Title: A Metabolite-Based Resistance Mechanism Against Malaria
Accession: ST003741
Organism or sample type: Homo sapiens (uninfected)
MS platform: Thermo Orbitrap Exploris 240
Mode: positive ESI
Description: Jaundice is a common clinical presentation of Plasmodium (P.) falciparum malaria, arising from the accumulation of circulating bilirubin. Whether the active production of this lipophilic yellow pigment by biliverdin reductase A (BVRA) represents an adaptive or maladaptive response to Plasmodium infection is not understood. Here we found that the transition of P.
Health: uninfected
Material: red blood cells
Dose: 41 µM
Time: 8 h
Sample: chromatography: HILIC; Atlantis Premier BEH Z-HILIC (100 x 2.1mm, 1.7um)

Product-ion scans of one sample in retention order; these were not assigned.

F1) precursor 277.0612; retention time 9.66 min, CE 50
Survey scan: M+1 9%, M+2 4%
mz,intensity
277.062,100
156.987,2

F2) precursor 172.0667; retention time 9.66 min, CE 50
mz,intensity
77.027,100
60.057,44
78.036,24
48.912,16
126.101,15
159.916,13

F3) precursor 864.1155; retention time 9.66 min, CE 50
mz,intensity
261.087,100
277.062,44
136.100,9
742.449,8
332.688,8
515.187,8

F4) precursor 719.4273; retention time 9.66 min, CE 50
mz,intensity
241.103,100
239.107,80
505.326,43
371.085,41

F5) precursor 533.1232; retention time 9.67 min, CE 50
mz,intensity
295.025,100
533.124,6
336.052,6
293.010,4
264.979,4
234.969,2

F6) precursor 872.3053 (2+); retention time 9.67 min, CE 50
mz,intensity
277.061,100
218.731,15
803.930,14
181.362,13

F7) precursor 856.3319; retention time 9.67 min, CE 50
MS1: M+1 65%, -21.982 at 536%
mz,intensity
261.089,100
239.105,40
323.260,23
161.902,21

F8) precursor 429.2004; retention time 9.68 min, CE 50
mz,intensity
239.106,100
419.200,50
256.025,45
380.243,45
287.304,44
159.181,40
152.045,37

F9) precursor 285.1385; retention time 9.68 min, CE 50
mz,intensity
240.109,100
241.103,82
239.103,26
131.118,16
240.282,15
107.066,15

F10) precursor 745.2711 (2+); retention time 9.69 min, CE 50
mz,intensity
261.088,100
277.062,33
1354.671,19
1332.923,19
1218.476,17
277.286,17
160.265,16
476.434,16
249.169,15

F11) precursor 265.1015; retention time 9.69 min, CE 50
mz,intensity
247.092,100
114.072,12
167.136,7
175.857,5

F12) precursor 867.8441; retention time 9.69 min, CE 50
mz,intensity
309.762,100
593.615,96
470.807,79
359.381,75

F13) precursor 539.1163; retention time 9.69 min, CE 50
mz,intensity
301.019,100
539.118,14
128.095,9
299.004,9
342.047,6
270.974,6
240.960,4
83.098,3

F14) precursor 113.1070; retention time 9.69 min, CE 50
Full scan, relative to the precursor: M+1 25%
mz,intensity
113.107,100
70.065,26
96.081,24
44.049,7
42.034,5

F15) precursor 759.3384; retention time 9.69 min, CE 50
mz,intensity
283.070,100
239.105,8
261.087,8
324.567,7
98.345,7
310.451,6
157.400,6
408.626,5
120.730,5

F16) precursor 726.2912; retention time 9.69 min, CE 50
mz,intensity
239.106,100
261.076,71
353.235,45
499.177,43
434.010,41
283.325,37
284.175,37

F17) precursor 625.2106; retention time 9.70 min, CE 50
mz,intensity
239.106,100
227.384,91
142.341,89
368.939,88
105.438,72
96.819,70
76.390,66
255.416,66

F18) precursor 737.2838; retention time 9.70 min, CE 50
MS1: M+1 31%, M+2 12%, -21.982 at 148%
mz,intensity
261.088,100
157.133,4

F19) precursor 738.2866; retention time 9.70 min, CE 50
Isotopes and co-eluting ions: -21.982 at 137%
mz,intensity
261.088,100
262.091,46
157.133,4

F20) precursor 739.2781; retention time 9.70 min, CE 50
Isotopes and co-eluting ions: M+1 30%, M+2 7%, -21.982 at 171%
mz,intensity
261.088,100
263.084,38
262.091,18
157.134,7

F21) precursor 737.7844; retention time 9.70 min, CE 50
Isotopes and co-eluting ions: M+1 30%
mz,intensity
261.088,100
262.091,7
157.133,4

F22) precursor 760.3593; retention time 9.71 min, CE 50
mz,intensity
239.106,100
283.071,97
284.071,33
525.577,26
435.227,23
542.651,23
548.994,22

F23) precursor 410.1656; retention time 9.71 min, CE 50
mz,intensity
239.105,100
175.641,20
92.453,20
209.307,20
113.272,18
56.553,18
62.873,18
88.417,17
69.891,16
59.987,16

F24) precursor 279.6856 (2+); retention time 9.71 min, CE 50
mz,intensity
279.687,100
206.153,43
183.150,33
84.081,30
120.080,24
94.965,21
82.227,18
69.280,18
163.968,17
96.008,15
63.402,15
222.887,15

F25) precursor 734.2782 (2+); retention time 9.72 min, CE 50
mz,intensity
239.106,100
515.151,69
277.053,66
295.063,17
228.421,6
240.110,5
318.079,5
278.053,4

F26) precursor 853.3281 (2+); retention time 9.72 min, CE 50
mz,intensity
239.106,100
277.061,63
515.153,17
240.110,6
523.447,6
228.425,5
161.111,4

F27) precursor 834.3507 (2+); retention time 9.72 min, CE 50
mz,intensity
239.106,100
228.421,8
240.109,7
766.905,6
326.905,6
1022.666,6
164.974,5
376.477,5

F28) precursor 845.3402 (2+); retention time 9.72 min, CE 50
mz,intensity
239.106,100
261.087,66
499.188,12
783.891,11
416.769,10
197.335,8
174.037,8

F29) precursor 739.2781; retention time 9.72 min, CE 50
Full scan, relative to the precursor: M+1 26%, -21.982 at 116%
mz,intensity
261.088,100
262.091,63
263.085,41
264.087,20
157.134,7
142.114,4
190.977,4

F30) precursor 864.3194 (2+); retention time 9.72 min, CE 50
mz,intensity
261.088,100
277.061,53
269.572,9
499.189,7
613.248,7
205.704,6
188.985,6
220.469,6
172.738,6
150.128,6

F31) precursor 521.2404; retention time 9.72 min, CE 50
mz,intensity
283.069,100
376.714,21
490.432,16
154.997,15
373.238,15

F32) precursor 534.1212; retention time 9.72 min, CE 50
mz,intensity
298.022,100
297.021,65
296.024,37
339.050,8
151.109,6
476.522,5
476.436,5
58.016,5

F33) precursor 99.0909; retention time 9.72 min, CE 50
mz,intensity
46.929,100
93.382,98
50.599,84

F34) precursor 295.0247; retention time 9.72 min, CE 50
mz,intensity
295.025,100
293.010,8
126.120,6
105.983,6

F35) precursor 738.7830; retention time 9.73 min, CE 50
mz,intensity
261.088,100
262.091,35
263.084,13
157.134,5

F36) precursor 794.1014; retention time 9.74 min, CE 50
mz,intensity
318.008,100
317.008,85
297.441,51
99.443,45
93.361,43
97.618,40

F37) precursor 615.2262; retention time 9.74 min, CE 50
mz,intensity
239.107,100
277.053,99
515.151,81
131.118,24
195.911,23
478.801,22
107.032,21
337.945,21
253.768,21
79.893,20

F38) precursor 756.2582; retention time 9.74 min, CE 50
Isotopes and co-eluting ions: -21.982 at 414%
mz,intensity
277.059,100
279.059,98
278.064,49
102.953,48
579.508,42
310.336,39

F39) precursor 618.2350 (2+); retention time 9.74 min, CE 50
mz,intensity
261.086,100
913.328,66
228.424,59
421.797,56
415.573,54
266.369,47

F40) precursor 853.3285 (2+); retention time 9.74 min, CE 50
mz,intensity
239.106,100
277.060,46
240.107,27
515.147,15
383.128,15
1450.751,15
784.086,14
1138.557,13
1159.872,13
1361.945,13
369.716,12
256.504,11

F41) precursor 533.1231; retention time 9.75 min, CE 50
mz,intensity
295.025,100
336.053,6
293.010,5
533.124,4
264.979,4
234.968,3

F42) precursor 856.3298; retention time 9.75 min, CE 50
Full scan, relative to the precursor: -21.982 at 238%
mz,intensity
261.087,100
267.876,20
565.583,19
840.719,18
190.867,18
322.207,17

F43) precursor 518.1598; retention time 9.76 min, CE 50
mz,intensity
280.063,100
516.172,49
118.988,49
94.008,48
328.933,44

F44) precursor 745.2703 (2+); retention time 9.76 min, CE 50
mz,intensity
261.088,100
277.061,65
479.473,38
1283.400,35
163.278,34
504.249,30
977.791,28
395.808,27

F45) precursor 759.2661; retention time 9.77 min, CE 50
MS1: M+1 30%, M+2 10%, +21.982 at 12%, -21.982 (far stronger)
mz,intensity
283.070,100
261.087,9
521.166,2
239.106,2
283.029,2

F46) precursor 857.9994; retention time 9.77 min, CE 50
mz,intensity
117.958,100
747.185,94
178.214,86
111.754,86

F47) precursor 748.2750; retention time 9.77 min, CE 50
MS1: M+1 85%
mz,intensity
283.070,100
261.088,91
215.171,22
100.347,21
221.452,18

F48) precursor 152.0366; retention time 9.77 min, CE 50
mz,intensity
70.065,100
152.038,94
91.805,20

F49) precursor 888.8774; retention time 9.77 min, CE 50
mz,intensity
177.355,100
358.004,90

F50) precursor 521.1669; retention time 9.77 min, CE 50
mz,intensity
283.070,100
261.090,5
283.110,4
172.221,3
264.073,3
248.957,3

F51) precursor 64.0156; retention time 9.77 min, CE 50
mz,intensity
62.137,100
55.055,96

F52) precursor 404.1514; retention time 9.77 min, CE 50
mz,intensity
187.401,100
239.107,97
248.972,93
80.421,85

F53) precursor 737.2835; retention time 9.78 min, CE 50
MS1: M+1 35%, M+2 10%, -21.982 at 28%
mz,intensity
261.088,100
157.133,5

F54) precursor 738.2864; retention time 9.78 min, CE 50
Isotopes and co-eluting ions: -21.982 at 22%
mz,intensity
261.088,100
262.091,44
157.133,5
261.051,2

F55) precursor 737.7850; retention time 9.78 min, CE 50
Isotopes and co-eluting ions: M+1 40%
mz,intensity
261.088,100
262.090,6
157.133,5

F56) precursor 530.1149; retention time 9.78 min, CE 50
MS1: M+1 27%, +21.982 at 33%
mz,intensity
262.009,100
292.024,66
157.134,66
293.027,63
94.074,29
214.067,29
248.955,28
84.974,27

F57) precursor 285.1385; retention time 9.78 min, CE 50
mz,intensity
241.102,100
240.108,62
131.118,21
239.107,15
61.089,13
173.211,13

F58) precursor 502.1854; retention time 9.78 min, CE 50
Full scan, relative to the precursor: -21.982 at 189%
mz,intensity
263.084,100
262.091,76
264.087,68
261.088,52
246.097,48
207.164,37
157.908,35

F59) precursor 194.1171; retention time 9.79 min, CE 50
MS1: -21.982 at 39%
mz,intensity
135.044,100
194.117,48
58.065,20
107.049,18

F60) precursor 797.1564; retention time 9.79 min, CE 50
mz,intensity
299.042,100
548.617,19
299.007,17
109.848,17

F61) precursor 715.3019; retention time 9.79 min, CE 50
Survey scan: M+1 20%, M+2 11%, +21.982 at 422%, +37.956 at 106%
mz,intensity
239.106,100
282.259,16
207.907,16
77.029,15
91.084,15

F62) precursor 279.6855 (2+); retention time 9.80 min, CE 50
mz,intensity
279.686,100
206.151,66
120.081,37
306.219,34
84.081,33
183.151,23
70.065,18
174.174,15
322.754,14
67.054,13
161.302,12
70.718,12
77.346,12
125.170,12

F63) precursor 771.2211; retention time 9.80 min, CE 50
mz,intensity
178.240,100
362.551,93
155.415,92
107.363,91
121.955,85

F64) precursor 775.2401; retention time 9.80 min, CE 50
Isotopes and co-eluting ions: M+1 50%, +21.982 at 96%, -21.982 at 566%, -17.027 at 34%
mz,intensity
299.042,100
84.119,39
485.116,38
311.525,35

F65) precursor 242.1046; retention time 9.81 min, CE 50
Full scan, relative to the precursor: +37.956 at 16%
mz,intensity
242.108,100
57.070,28
201.466,25
53.420,25
97.486,24
85.441,22

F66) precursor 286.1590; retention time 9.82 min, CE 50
mz,intensity
58.908,100
61.613,82
188.701,78
244.837,75
51.630,74
241.101,74

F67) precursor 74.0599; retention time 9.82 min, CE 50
mz,intensity
46.065,100

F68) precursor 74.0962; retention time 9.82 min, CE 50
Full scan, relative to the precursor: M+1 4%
mz,intensity
74.096,100
46.065,10

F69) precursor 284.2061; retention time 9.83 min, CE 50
mz,intensity
239.107,100
240.107,36
86.641,28
95.177,28
79.281,27
55.924,25

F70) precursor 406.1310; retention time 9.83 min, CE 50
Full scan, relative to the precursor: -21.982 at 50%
mz,intensity
406.130,100
70.529,50
124.734,47
87.186,43
134.529,41
150.174,40
116.261,40
85.735,39
194.690,37

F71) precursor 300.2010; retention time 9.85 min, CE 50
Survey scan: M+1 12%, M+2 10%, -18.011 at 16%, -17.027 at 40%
mz,intensity
89.060,100
183.052,89
152.201,81
94.974,75

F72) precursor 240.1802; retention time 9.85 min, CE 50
mz,intensity
132.121,100
131.118,52
88.076,50
70.065,41
89.079,37
129.098,34
98.080,31
71.068,29
153.043,28

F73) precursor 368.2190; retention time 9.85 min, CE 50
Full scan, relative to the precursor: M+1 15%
mz,intensity
53.777,100
167.596,98
291.645,95
52.187,93
85.876,91

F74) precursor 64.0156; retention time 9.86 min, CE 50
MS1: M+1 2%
mz,intensity
45.775,100
40.407,86
49.877,84

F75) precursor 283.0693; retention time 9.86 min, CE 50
mz,intensity
239.105,100
283.070,79
90.020,22
172.812,20

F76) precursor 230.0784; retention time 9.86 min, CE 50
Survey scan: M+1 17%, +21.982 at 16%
mz,intensity
58.065,100
131.310,65
72.283,57

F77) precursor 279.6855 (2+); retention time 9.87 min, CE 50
mz,intensity
279.686,100
84.081,25
120.081,23
206.152,23
306.218,19
183.149,14
70.065,13
67.054,12
531.431,12
70.431,9
88.127,9

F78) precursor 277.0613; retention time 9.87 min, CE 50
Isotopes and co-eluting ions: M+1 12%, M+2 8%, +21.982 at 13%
mz,intensity
75.037,100
277.065,100
82.758,91
100.617,85
94.889,81

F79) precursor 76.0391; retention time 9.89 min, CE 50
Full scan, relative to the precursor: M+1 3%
mz,intensity
76.039,100
76.076,30

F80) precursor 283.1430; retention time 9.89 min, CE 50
mz,intensity
239.106,100
169.990,43
69.987,38

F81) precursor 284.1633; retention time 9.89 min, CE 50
mz,intensity
239.106,100
172.575,91
176.514,88
168.493,85
85.641,81
72.627,75
72.822,73

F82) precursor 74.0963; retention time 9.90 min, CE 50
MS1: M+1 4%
mz,intensity
74.096,100
46.065,11

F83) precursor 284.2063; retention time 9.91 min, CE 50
mz,intensity
64.538,100
265.406,95
102.979,95
133.185,92
94.084,81

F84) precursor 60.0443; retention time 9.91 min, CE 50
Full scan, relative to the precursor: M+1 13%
mz,intensity
60.044,100
43.018,36
42.034,2

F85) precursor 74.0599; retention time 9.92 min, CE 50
mz,intensity
46.065,100
74.060,5

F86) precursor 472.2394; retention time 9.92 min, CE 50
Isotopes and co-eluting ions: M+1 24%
mz,intensity
84.081,100
86.097,67
134.838,53
155.436,47
60.632,45
92.557,43
87.228,41

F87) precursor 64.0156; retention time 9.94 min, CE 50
mz,intensity
47.966,100
59.950,91
41.468,84

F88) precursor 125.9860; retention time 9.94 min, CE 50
mz,intensity
108.044,100
53.697,15
42.329,14
86.441,14
85.476,13
85.279,13
56.628,13
54.435,12
47.628,12
52.593,12

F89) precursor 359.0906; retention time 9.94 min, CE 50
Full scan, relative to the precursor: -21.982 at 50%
mz,intensity
191.040,100
79.453,9
207.418,9
97.883,9
59.777,9

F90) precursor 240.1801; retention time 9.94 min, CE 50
mz,intensity
60.393,100
163.770,97
92.166,87
109.960,87

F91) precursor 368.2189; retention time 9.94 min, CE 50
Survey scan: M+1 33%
mz,intensity
135.297,100
58.135,88
53.255,79
77.522,78
178.887,76
60.097,74
161.652,73
